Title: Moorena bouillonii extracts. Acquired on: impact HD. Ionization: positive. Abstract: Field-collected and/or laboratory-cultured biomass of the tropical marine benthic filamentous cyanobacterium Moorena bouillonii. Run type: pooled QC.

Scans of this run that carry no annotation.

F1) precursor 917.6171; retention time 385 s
527.298 100
415.169 90
471.234 86
581.238 36
528.302 34
675.355 28
416.172 27
637.299 24
619.290 23
472.238 23
731.420 20
563.226 19
259.156 15
693.367 14
582.239 13
638.310 10
219.157 9
676.362 9
583.362 9
620.291 8
732.420 8
639.421 8
564.229 7
915.584 7
914.583 7
529.307 7
694.362 6
584.367 5
913.595 5
640.428 5
913.704 4
643.238 4
417.176 4
267.108 4
163.092 4
260.160 4

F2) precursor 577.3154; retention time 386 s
577.315 100
535.268 85
536.274 27
537.275 9
575.415 7
151.051 6
507.271 6
329.168 6
328.164 5
191.086 5
574.380 4
435.256 4
575.590 4
394.343 4
105.040 4
462.237 4
574.434 4
441.302 3
549.327 3
447.218 3
534.252 3
461.224 3
575.515 3
448.234 3
330.169 3
508.278 3
207.118 2
574.598 2
575.302 2

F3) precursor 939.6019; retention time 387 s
939.604 100
937.633 5
937.593 4
528.309 4
309.232 3
936.688 2
415.168 2
441.286 2
142.103 2
181.101 2

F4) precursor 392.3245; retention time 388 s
392.325 100
146.073 16
334.243 15
335.251 14
336.257 8
390.308 7
134.071 7
149.003 3
320.230 3
147.075 2
140.047 2
321.237 2
337.268 1
322.243 1
135.075 1
390.248 1
222.104 1
390.368 1

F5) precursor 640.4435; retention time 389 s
640.445 100
283.253 4
173.134 3
311.283 2
638.486 2
637.319 2
115.084 2
493.271 1
255.219 1
441.290 1
197.060 1
637.430 1
581.242 1
243.173 1
637.369 1
231.180 1
638.333 1
494.286 1
387.180 1
284.804 1
307.134 1
621.150 1
256.237 1

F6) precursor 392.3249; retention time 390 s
392.324 100
334.244 16
335.251 12
146.073 10
336.258 8
390.310 8
134.072 8
148.999 3
147.077 2
140.047 2
321.235 2
337.265 1
264.161 1
131.047 1
295.221 1
278.178 1
135.073 1
294.216 1
320.226 1
106.037 1
322.248 1
171.100 1
148.084 1

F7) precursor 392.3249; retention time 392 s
392.325 100
134.072 10
335.251 6
334.245 6
390.309 5
146.074 4
336.258 3
320.227 2
321.235 2
148.999 2
106.037 1
322.243 1
295.220 1
140.047 1
147.077 1
224.127 1
280.198 1
135.077 1
337.266 1

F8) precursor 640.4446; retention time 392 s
640.444 100
283.254 3
173.132 2
115.086 1
284.806 1
311.285 1
637.425 1
369.257 1
577.446 1
223.077 1
638.324 1
174.135 1
581.244 1
347.287 1
185.111 1
637.305 1
493.265 1
638.401 1

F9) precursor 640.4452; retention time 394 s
640.445 100
283.252 2
173.133 2
115.085 1
493.276 1
311.283 1
237.062 1
545.363 1
117.063 1
116.027 1
355.059 1
231.182 1
369.251 1
582.231 1
109.071 1
638.389 1
638.618 1

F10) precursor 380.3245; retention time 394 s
380.324 100
134.072 19
184.115 5
378.297 4
166.103 4
309.235 3
322.240 3
323.248 3
340.345 2
144.024 2
148.086 2
378.215 1
110.067 1
195.155 1
114.994 1
308.225 1
123.093 1
167.109 1
165.029 1
341.349 1
177.143 1
252.159 1
135.088 1

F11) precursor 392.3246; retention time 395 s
392.325 100
134.072 47
322.243 15
323.251 10
390.307 5
320.228 3
135.075 3
321.232 3
324.256 2
106.037 2
336.260 1
282.210 1
149.000 1
107.040 1
355.246 1
295.216 1
334.243 1
210.113 1
133.064 1
250.143 1
390.220 1

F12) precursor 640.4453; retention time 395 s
640.445 100
173.135 4
283.252 3
311.280 1
637.457 1
355.061 1
637.309 1
115.085 1
638.462 1
193.065 1
295.144 1
493.267 1
123.017 1
281.131 1
117.064 1
322.236 1
516.528 1
620.297 1
255.215 1
285.797 1
621.428 1
137.035 1
289.224 1

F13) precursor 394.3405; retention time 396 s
394.340 100
134.072 13
323.250 3
322.243 3
392.325 2
135.076 1
324.254 1

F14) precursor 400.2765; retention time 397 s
397.351 100
400.276 98
398.353 21
135.073 5
134.069 4
398.279 4
396.343 3
325.254 3
136.079 3
395.343 3
326.259 3
324.250 2
109.074 2
206.096 2
169.063 2
398.244 2

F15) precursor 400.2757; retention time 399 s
397.351 100
400.275 48
398.354 17
135.076 10
134.072 5
136.079 5
325.258 4
396.347 3
398.275 2
326.258 2
324.254 1
137.082 1
395.343 1

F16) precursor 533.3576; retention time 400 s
533.359 100
394.339 22
306.213 7
531.368 6
531.434 6
530.531 6
395.344 5
436.358 5
191.088 4
143.082 4
95.057 3
307.215 3
125.070 2
531.528 2

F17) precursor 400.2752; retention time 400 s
397.350 100
400.277 32
398.354 18
135.076 11
136.079 5
134.073 4
396.349 4
325.257 2
324.255 2
326.259 2
395.347 1
206.095 1
398.269 1

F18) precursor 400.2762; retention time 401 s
397.351 100
400.276 20
398.354 20
135.075 12
134.072 6
136.079 5
396.347 4
325.256 3
326.259 2
324.250 2
137.081 1
395.345 1
357.244 1

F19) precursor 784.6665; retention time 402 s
784.664 100
782.650 89
713.580 44
394.340 28
714.581 22
782.186 11
395.345 8
781.190 6
715.589 5
670.528 4
392.324 2
393.324 2
711.563 2
673.546 2
396.349 2
671.527 2
769.636 1
712.579 1
770.644 1

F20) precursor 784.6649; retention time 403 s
782.649 100
784.666 98
713.577 48
714.580 27
394.341 26
782.190 12
781.192 10
395.344 6
670.521 5
715.582 5
392.324 5
711.567 3
712.566 2
769.632 2
673.537 2
671.522 2
396.346 1
782.778 1
716.594 1
393.338 1

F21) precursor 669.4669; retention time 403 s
669.465 100
394.341 10
283.253 8
311.284 8
173.133 4
312.289 2
395.341 2
667.500 2
374.257 2
284.802 1
666.551 1
667.602 1
115.084 1
123.017 1
214.140 1
284.255 1
667.299 1
666.423 1
116.027 1
231.179 1
667.258 1
329.149 1
621.433 1
667.440 1
119.059 1

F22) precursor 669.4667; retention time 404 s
669.466 100
394.339 8
311.284 7
283.253 7
173.133 4
395.346 3
115.086 2
284.252 2
667.505 2
284.801 1
374.262 1
312.285 1
667.429 1
622.029 1
214.138 1
666.617 1
650.566 1
666.561 1
371.227 1
237.096 1
231.178 1
666.690 1
311.134 1
329.147 1
97.069 1

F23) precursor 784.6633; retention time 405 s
784.664 100
782.649 97
713.580 47
782.189 25
394.340 25
714.581 23
781.191 20
395.344 8
715.587 4
670.520 4
392.321 3
711.565 3
393.332 2
168.061 2
769.637 2
782.816 2
671.524 2
783.116 1
673.541 1
674.544 1
782.437 1
712.564 1

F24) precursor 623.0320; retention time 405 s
623.032 100
540.004 89
477.985 35
558.015 31
393.964 19
475.991 18
455.983 17
415.966 12
331.944 11
413.970 11
541.005 9
351.952 7
289.931 7
457.979 5
353.949 4
559.019 4
287.935 4
269.923 4
395.960 4
311.938 4

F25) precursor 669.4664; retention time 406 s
669.467 100
311.284 8
394.341 7
283.250 6
173.131 4
374.261 3
312.294 2
395.347 2
231.182 1
666.536 1
115.085 1
284.803 1
214.138 1
371.234 1
667.555 1
667.491 1
667.346 1
622.036 1
667.414 1
151.055 1
284.250 1
333.231 1
279.077 1
295.140 1
429.269 1
181.064 1

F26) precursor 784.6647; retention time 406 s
782.190 100
782.650 82
784.666 81
781.187 79
713.579 48
394.341 30
714.585 21
395.344 10
711.556 4
715.573 4
670.533 3
393.328 3
781.529 3
765.672 2
782.545 2
433.079 2
515.395 2
713.503 2
237.079 2
165.034 2
357.050 2
617.403 2

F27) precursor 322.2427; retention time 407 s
322.243 100
251.151 74
250.146 48
236.128 22
252.154 9
223.116 5
134.072 5
184.869 5
238.139 4
282.301 4

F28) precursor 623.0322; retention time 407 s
623.031 100
540.004 94
477.987 36
558.014 31
475.990 22
393.964 21
455.983 19
415.967 14
413.971 13
331.944 12
541.007 11
351.951 10
457.980 7
289.931 6
395.962 5
353.946 4
269.924 4
329.951 4
290.917 4
311.939 4
478.981 4
333.940 4

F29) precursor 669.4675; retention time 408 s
669.466 100
311.282 11
283.251 8
173.133 2
115.085 2
284.804 2
312.285 2
284.255 1
666.476 1
374.262 1
667.482 1
667.545 1
185.112 1
650.556 1
231.183 1
667.346 1
237.102 1
375.267 1
666.633 1
651.551 1
429.281 1
251.114 1
416.189 1

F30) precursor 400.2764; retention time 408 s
400.276 100
397.347 16
398.345 7
398.274 6
206.097 4
172.066 3
397.279 2
159.051 2
173.069 2
135.079 2

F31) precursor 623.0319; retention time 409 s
623.031 100
540.004 98
477.986 39
558.015 35
393.964 24
475.989 24
455.983 22
413.971 16
415.966 15
331.944 13
541.007 11
351.951 9
289.932 8
457.979 6
269.924 6
373.957 5
395.960 5
291.927 5
287.936 5
333.940 4
353.947 4
290.917 4
125.966 4
329.948 4
559.016 4
391.969 4
478.984 4
311.938 3

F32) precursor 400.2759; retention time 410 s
400.276 100
397.337 11
398.279 7
172.068 4
398.341 3
206.097 2
173.068 1
372.264 1
183.043 1

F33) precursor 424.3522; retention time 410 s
312.222 100
313.226 26
424.352 23
352.256 11
200.089 10
314.228 5
240.123 4
139.089 3
203.107 2
353.257 2
185.098 2
121.075 2
201.092 2
164.084 2
114.101 1
166.103 1
281.162 1

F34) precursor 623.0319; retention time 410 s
623.031 100
540.004 91
477.985 36
558.014 28
475.990 20
393.964 19
455.984 17
415.967 12
413.971 12
331.944 10
541.006 9
351.952 8
289.931 6
457.979 6
353.948 4
352.938 4

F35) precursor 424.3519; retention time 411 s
312.222 100
424.352 28
313.225 26
200.089 17
352.256 13
314.227 4
353.258 3
139.088 3
240.123 3
114.100 2
201.092 2
164.085 2
203.109 1
185.098 1
121.075 1

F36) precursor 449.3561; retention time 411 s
449.356 100
447.359 14
447.277 9
187.018 8
149.000 5
284.805 5
237.091 5
184.871 4

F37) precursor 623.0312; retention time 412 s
623.031 100
540.004 95
477.986 39
558.015 30
393.965 24
475.990 23
455.983 19
413.972 16
415.967 14
331.944 12
541.007 11
351.952 9
289.931 7
457.980 5
395.959 5
290.915 5
333.939 5
329.948 4
353.947 4
287.936 4
352.937 4
291.927 4
478.985 4
373.957 4
311.938 4
559.019 4

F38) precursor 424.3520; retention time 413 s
312.222 100
313.225 24
424.351 18
200.089 14
352.255 12
353.258 3
314.227 3
240.124 3
203.109 3
139.089 2
201.092 2
164.085 2
185.097 1
121.076 1
226.111 1
184.111 1
237.092 1
422.289 1

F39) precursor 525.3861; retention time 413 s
525.385 100
287.235 4
151.035 3
207.076 2
249.129 2
421.321 2
507.378 2
104.025 2
508.376 1
116.027 1
522.592 1
413.256 1
322.244 1
288.243 1
523.596 1
404.324 1
422.310 1
184.867 1
523.377 1
222.130 1
447.363 1
190.884 1
265.098 1
324.167 1
87.991 1
132.024 1

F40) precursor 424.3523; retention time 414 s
312.222 100
313.225 28
424.351 25
352.254 13
200.089 13
353.259 4
240.124 2
114.100 2
201.093 2
314.226 2
121.075 2
226.105 2
164.084 2
281.164 1
185.099 1
241.129 1
209.060 1
203.110 1
